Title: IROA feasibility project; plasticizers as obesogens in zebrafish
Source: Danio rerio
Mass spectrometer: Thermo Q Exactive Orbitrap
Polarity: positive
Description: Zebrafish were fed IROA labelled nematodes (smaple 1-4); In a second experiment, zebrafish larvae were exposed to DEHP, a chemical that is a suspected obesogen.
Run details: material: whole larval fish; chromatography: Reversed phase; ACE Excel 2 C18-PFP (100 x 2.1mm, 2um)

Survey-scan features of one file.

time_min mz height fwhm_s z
0.07 93.503 9.3e4 1 -
0.07 209.946 9.2e4 1 -
0.07 97.076 8.9e4 1 -
0.07 87.055 7.6e4 1 -
0.07 228.007 7.1e4 1 -
0.07 116.529 5.1e4 1 -
0.07 72.937 3.4e5 1 -
0.07 300.920 3.3e5 1 -
0.07 102.509 3.3e5 1 -
0.07 114.964 3.2e5 1 -
0.07 96.961 3.1e5 1 -
0.07 259.893 3.1e5 1 -
0.07 91.006 3.0e5 1 -
0.07 152.995 3.0e5 1 -
0.07 168.988 2.8e5 1 -
0.07 113.518 2.7e5 1 -
0.07 119.025 2.7e5 1 -
0.07 234.956 2.6e5 1 -
0.07 136.468 2.6e5 1 -
0.07 79.996 2.5e5 1 -
0.07 329.917 2.4e5 1 -
0.07 193.929 2.3e5 1 -
0.07 201.990 2.2e5 1 -
0.07 226.012 2.2e5 1 -
0.07 145.972 2.2e5 1 -
0.07 359.817 2.1e5 1 -
0.07 143.040 2.1e5 7 -
0.07 160.964 2.0e5 1 -
0.07 119.523 1.9e5 1 -
0.07 116.107 1.9e5 1 -
0.07 86.007 1.8e5 1 -
0.07 129.979 1.7e5 1 -
0.07 138.980 1.6e5 1 -
0.07 108.015 1.6e5 1 -
0.07 130.533 1.4e5 1 -
0.07 117.959 9.4e4 2 -
0.07 312.941 8.9e4 1 -
0.07 130.492 8.4e4 1 -
0.07 196.016 7.1e4 2 -
0.07 87.506 6.9e4 1 -
0.07 73.532 6.2e4 1 -
0.07 95.973 5.4e4 1 -
0.07 71.940 4.7e4 1 -
0.07 153.032 4.7e4 1 -
0.07 130.522 2.2e5 1 -
0.07 161.003 5.8e4 15 -
0.08 149.988 1.6e5 1 -
0.08 156.966 1.5e5 10 -
0.08 128.971 1.2e5 2 -
0.08 129.066 7.1e4 8 -
0.08 149.956 6.5e4 1 -
0.08 162.002 4.9e4 7 -
0.08 108.023 4.8e4 1 -
0.08 167.998 1.3e5 2 -
0.08 169.998 1.3e5 2 -
0.08 226.974 7.6e4 7 -
0.08 128.950 7.1e4 20 -
0.08 125.530 6.5e4 1 -
0.08 117.934 5.3e4 11 -
0.08 218.984 4.7e4 5 -
0.09 195.993 1.5e5 3 -
0.09 126.972 1.3e5 4 -
0.09 226.951 5.7e4 30 -
0.09 116.524 5.5e4 2 -
0.09 184.485 5.4e4 4 -
0.09 75.055 9.2e4 7 -
0.09 165.983 5.0e4 8 -
0.11 190.993 4.2e4 16 -
0.11 84.045 4.7e4 19 -
0.12 93.021 7.5e4 7 -
0.12 86.035 6.1e4 11 -
0.12 79.006 5.5e4 7 -
0.13 104.045 4.2e4 31 -
0.13 152.947 5.1e4 29 -
0.14 102.055 7.7e4 31 -
0.15 186.956 1.8e5 30 -
0.15 190.003 6.3e4 18 -
0.15 79.520 5.0e4 4 -
0.15 161.969 1.3e5 19 -
0.15 172.977 8.2e4 15 -
0.15 115.075 6.4e4 25 -
0.16 101.034 8.2e4 23 -
0.16 87.044 6.0e4 20 -
0.16 74.060 3.1e5 25 -
0.16 76.039 5.6e4 17 -
0.17 94.005 2.5e5 16 -
0.17 96.002 8.6e4 14 -
0.17 163.965 4.9e4 24 -
0.18 148.039 6.3e4 29 -
0.21 88.039 1.1e5 23 -
0.21 113.034 5.9e4 27 -
0.22 119.081 1.6e5 24 1
0.23 114.971 6.6e4 32 -
0.25 101.059 6.1e4 24 -
0.25 177.980 5.3e4 25 -
0.27 157.973 8.1e4 26 -
0.28 90.977 1.2e5 19 -
0.29 120.077 8.1e4 26 -
0.31 100.039 1.1e5 33 -
0.31 129.963 4.5e4 26 -
0.32 127.967 6.7e4 26 -
0.37 116.053 2.3e5 30 -
0.40 193.989 6.4e4 34 -
0.49 79.520 7.1e4 21 -
0.53 141.978 7.7e4 28 -
0.54 167.977 6.5e4 26 -
0.54 98.984 2.2e5 30 -
0.55 116.966 5.8e4 23 -
0.56 152.997 1.1e5 2 -
0.56 166.029 6.9e4 2 -
0.56 125.002 3.3e5 3 -
0.56 97.008 2.6e5 2 -
0.56 198.001 1.6e5 2 -
0.56 161.050 1.4e5 2 -
0.56 174.984 1.1e5 2 -
0.56 138.034 1.1e5 2 -
0.56 172.018 9.4e4 2 -
0.56 199.029 7.5e4 3 -
0.56 134.003 6.6e4 2 -
0.56 201.992 6.0e4 2 -
0.56 119.040 4.6e4 2 -
0.57 134.986 2.1e5 3 -
0.57 184.969 9.5e4 3 -
0.57 116.976 7.3e4 3 -
0.57 106.008 7.2e4 3 -
0.57 171.034 5.4e4 2 -
0.57 89.035 1.5e5 36 -
0.57 88.981 5.4e4 2 -
0.58 179.990 1.3e5 3 -
0.58 208.954 7.2e4 3 -
0.58 224.955 6.5e4 2 -
0.58 140.982 5.6e4 25 -
0.58 231.970 1.2e5 2 -
0.58 187.056 8.1e4 3 -
0.58 106.037 5.8e4 2 -
0.58 182.962 4.5e4 2 -
0.58 97.032 4.4e4 2 -
0.58 160.007 4.2e4 2 -
0.58 84.038 3.1e5 2 -
0.58 95.044 2.9e5 2 -
0.58 223.989 2.5e5 2 1
0.58 215.993 2.3e5 2 1
0.58 88.525 2.2e5 4 -
0.58 94.546 2.1e5 2 -
0.58 92.043 1.7e5 2 -
0.58 74.032 1.3e5 2 -
0.58 114.497 1.0e5 2 -
0.58 171.006 8.9e4 2 -
0.58 93.024 8.5e4 1 -
0.58 115.495 8.1e4 1 -
0.58 126.983 7.4e4 2 -
0.58 72.028 5.7e4 1 -
0.58 271.916 5.2e4 2 -
0.58 95.031 5.0e4 2 -
0.58 170.961 4.7e4 2 -
0.59 123.040 3.2e5 2 -
0.59 111.039 2.9e5 3 -
0.59 71.029 2.5e5 3 -
0.59 102.536 2.2e5 3 -
0.59 142.035 2.1e5 2 -
0.59 243.001 2.0e5 2 -
0.59 114.987 2.0e5 2 -
0.59 92.541 2.0e5 2 -
0.59 127.003 1.9e5 2 -
0.59 120.981 1.9e5 3 -
0.59 89.545 1.8e5 2 -
0.59 147.025 1.8e5 2 -
0.59 198.940 1.7e5 2 -
0.59 234.961 1.6e5 2 1
0.59 200.973 1.4e5 2 1
0.59 118.035 1.1e5 3 -
0.59 123.014 9.2e4 2 -
0.59 260.010 8.2e4 2 -
0.59 136.509 7.3e4 2 -
0.59 279.910 7.1e4 1 -
0.59 192.939 7.0e4 2 -
0.59 96.526 6.9e4 4 -
0.59 104.523 6.7e4 1 -
0.59 283.939 6.4e4 1 -
0.59 98.471 6.4e4 2 -
0.59 164.040 5.9e4 2 -
0.59 261.005 5.6e4 2 -
0.59 123.008 5.4e4 1 -
0.59 70.511 4.8e4 1 -
0.59 71.011 4.8e4 1 -
0.59 140.526 4.7e4 1 -
0.59 94.530 4.7e4 3 -
0.59 144.992 2.9e5 3 -
0.59 218.984 2.9e5 2 -
0.59 118.984 2.9e5 3 -
0.59 257.976 2.9e5 2 1
0.59 97.534 2.6e5 2 -
0.59 99.003 2.5e5 2 -
0.59 185.023 2.5e5 2 -
0.59 232.928 2.3e5 2 -
0.59 195.025 2.3e5 3 1
0.59 172.009 2.3e5 3 1
0.59 70.514 2.1e5 2 -
0.59 88.990 2.0e5 2 -
0.59 169.976 2.0e5 3 -
0.59 171.959 2.0e5 3 -
0.59 211.002 1.7e5 3 -
0.59 243.996 1.7e5 2 -
0.59 88.521 1.7e5 3 -
0.59 177.957 1.6e5 4 -
0.59 74.033 1.5e5 1 -
0.59 155.030 1.4e5 2 -
0.59 139.527 1.3e5 1 -
0.59 165.051 1.2e5 2 -
0.59 133.983 1.2e5 1 -
0.59 140.961 1.2e5 3 -
0.59 94.521 1.2e5 3 -
0.59 135.000 1.1e5 2 -
0.59 141.006 1.1e5 2 -
0.59 210.950 1.1e5 2 -
0.59 219.984 1.1e5 2 -
0.59 124.500 1.0e5 2 -
0.59 86.026 9.9e4 2 -
0.59 80.016 9.2e4 2 -
0.59 147.516 9.0e4 2 -
0.59 265.014 9.0e4 1 -
0.59 80.034 8.6e4 2 -
0.59 93.016 8.5e4 2 -
0.59 140.002 8.2e4 2 -
0.59 190.002 8.1e4 3 -
0.59 263.933 7.9e4 1 -
0.59 265.929 7.8e4 1 -
0.59 201.928 6.7e4 2 -
0.59 118.484 6.7e4 3 -
0.59 281.943 6.6e4 2 -
0.59 84.035 5.6e4 2 -
0.59 92.040 5.5e4 2 -
0.59 204.027 5.4e4 4 -
0.59 123.483 5.3e4 2 -
0.59 176.980 5.1e4 3 -
0.59 93.513 4.9e4 2 -
0.59 132.489 4.2e4 2 -
0.59 104.008 3.5e5 2 -
0.59 82.022 3.2e5 2 -
0.59 169.960 2.7e5 2 -
0.59 199.927 2.5e5 3 -
0.59 142.989 2.4e5 2 -
0.59 100.029 2.4e5 3 -
0.59 233.967 2.0e5 2 -
0.59 197.926 2.0e5 2 -
0.59 255.944 1.9e5 1 -
0.59 97.991 1.8e5 3 -
0.59 74.531 1.8e5 2 -
0.59 126.998 1.5e5 2 -
0.59 114.004 1.5e5 2 -
0.59 147.989 1.5e5 2 -
0.59 146.508 1.4e5 1 -
0.59 173.030 1.4e5 2 -
0.59 105.963 1.3e5 2 -
0.59 72.009 1.3e5 2 -
0.59 154.497 1.2e5 1 -
0.59 170.040 1.2e5 2 -
0.59 207.985 1.2e5 4 -
0.59 70.979 1.1e5 2 -
0.59 196.927 1.0e5 2 -
0.59 117.990 9.8e4 3 -
0.59 163.045 9.7e4 2 -
0.59 195.926 9.3e4 3 -
0.59 134.992 9.3e4 2 -
0.59 151.994 8.4e4 2 -
0.59 138.986 8.1e4 28 -
0.59 220.981 7.9e4 1 -
0.59 106.539 7.6e4 3 -
0.59 170.029 7.6e4 1 -
0.59 273.953 7.5e4 2 -
0.59 130.492 7.4e4 2 -
0.59 136.931 7.1e4 3 -
0.59 122.476 6.9e4 2 -
0.59 181.988 6.3e4 2 -
0.59 125.038 6.1e4 1 -
0.59 262.006 5.5e4 2 -
0.59 108.988 5.3e4 1 -
0.59 250.938 5.2e4 1 -
0.59 107.476 5.1e4 3 -
0.59 116.002 5.0e4 2 -
0.59 205.972 4.2e4 1 -
0.59 117.997 4.2e4 2 -
0.60 97.029 2.5e5 3 -
0.60 187.986 1.7e5 4 -
0.60 108.536 1.3e5 3 -
0.60 102.518 1.1e5 3 -
0.60 119.001 9.9e4 4 -
0.60 203.034 7.7e4 2 -
0.60 182.902 7.6e4 2 -
0.60 107.960 7.5e4 2 -
0.60 92.024 6.0e4 2 -
0.60 137.007 6.0e4 2 -
0.60 133.976 5.9e4 2 -
0.60 117.484 4.9e4 2 -
0.60 80.993 4.3e4 3 -
0.60 198.928 9.5e4 2 -
0.60 100.529 8.8e4 3 -
0.60 104.030 7.6e4 3 -
0.60 89.465 6.4e4 1 -
0.60 131.481 5.5e4 2 -
0.60 80.988 4.8e4 2 -
0.60 113.471 4.3e4 2 -
0.60 154.941 5.1e4 4 -
0.61 195.968 1.0e5 27 -
0.61 139.497 5.6e4 3 -
0.63 201.993 2.6e5 2 1
0.63 163.084 4.6e4 2 -
0.63 163.107 4.5e4 1 -
0.63 124.015 4.2e4 3 -
0.63 70.065 4.1e4 1 -
0.63 84.081 1.5e5 2 -
0.63 129.102 1.3e5 2 -
0.63 148.110 1.1e5 2 -
0.63 231.065 9.5e4 2 -
0.63 173.997 9.4e4 2 -
0.63 124.037 5.7e4 4 -
0.64 204.957 6.3e4 1 -
0.64 253.047 5.0e4 2 -
0.64 200.958 4.3e4 2 -
0.64 193.973 4.2e4 2 -
0.64 220.935 3.3e5 2 -
0.64 83.022 2.7e5 4 -
0.64 288.921 2.2e5 2 1
0.64 177.061 2.0e5 2 -
0.64 170.957 1.5e5 2 -
0.64 327.051 1.3e5 2 -
0.64 80.948 6.9e4 2 -
0.64 216.922 6.8e4 2 -
0.64 245.048 5.1e4 2 -
0.64 424.895 4.6e4 2 -
0.64 313.036 4.3e4 1 -
0.64 294.938 3.4e5 2 1
0.64 362.925 2.8e5 2 -
0.64 185.068 2.3e5 2 -
0.64 343.024 1.6e5 2 -
0.64 430.913 1.4e5 2 -
0.64 236.907 1.2e5 2 -
0.64 134.966 1.1e5 2 -
0.64 193.034 1.1e5 2 -
0.64 156.948 1.0e5 2 -
0.64 582.861 9.7e4 1 -
0.64 171.053 9.3e4 2 -
0.64 372.883 8.2e4 2 -
0.64 356.909 7.7e4 2 -
0.64 650.848 6.4e4 1 -
0.64 498.902 6.0e4 2 -
0.64 566.887 5.3e4 1 -
0.64 195.979 4.2e4 2 -
0.65 462.861 3.5e5 1 1
0.65 446.885 3.1e5 1 1
0.65 304.896 2.2e5 2 -
0.65 478.833 2.1e5 1 -
0.65 530.846 1.5e5 1 -
0.65 514.876 1.3e5 1 -
0.65 546.823 1.1e5 1 -
0.65 172.922 1.0e5 2 -
0.65 598.838 9.8e4 1 -
0.65 190.059 7.8e4 2 -
0.65 96.922 7.6e4 2 -
0.65 614.809 7.4e4 1 -
0.65 232.896 6.7e4 2 -
0.65 358.999 6.7e4 1 -
0.65 666.823 6.5e4 1 -
0.65 682.799 5.3e4 1 -
0.65 440.871 5.3e4 2 -
0.65 105.042 5.1e4 2 -
0.65 248.870 5.0e4 2 -
0.65 718.832 4.9e4 1 -
0.65 456.842 4.6e4 2 -
0.65 206.886 3.0e5 1 -
0.65 410.848 2.4e5 1 -
0.65 342.861 2.0e5 1 -
0.65 79.990 1.8e5 2 -
0.65 290.847 1.3e5 1 -
0.65 320.868 9.8e4 2 -
0.65 98.000 9.8e4 2 -
0.65 223.024 9.4e4 2 -
0.65 494.810 7.7e4 1 -
0.65 208.883 6.8e4 1 -
0.65 426.821 6.3e4 1 -
0.65 412.846 5.9e4 1 -
0.65 98.996 5.4e4 2 -
0.65 114.893 5.2e4 2 -
0.65 480.832 5.0e4 1 -
0.65 388.855 4.8e4 2 -
0.65 344.858 4.4e4 1 -
0.65 562.794 4.3e4 1 -
0.65 252.881 4.2e4 2 -
0.65 188.896 4.1e4 1 -
0.66 351.988 1.5e5 1 -
0.66 268.027 1.4e5 1 -
0.66 112.895 1.2e5 2 -
0.66 158.040 9.8e4 3 -
0.66 336.013 9.1e4 1 -
0.66 150.940 8.8e4 2 -
0.66 419.975 4.9e4 1 -
0.66 284.001 1.6e5 2 -
0.66 367.963 8.6e4 1 -
0.66 299.975 8.2e4 1 -
0.66 262.010 4.6e4 1 -
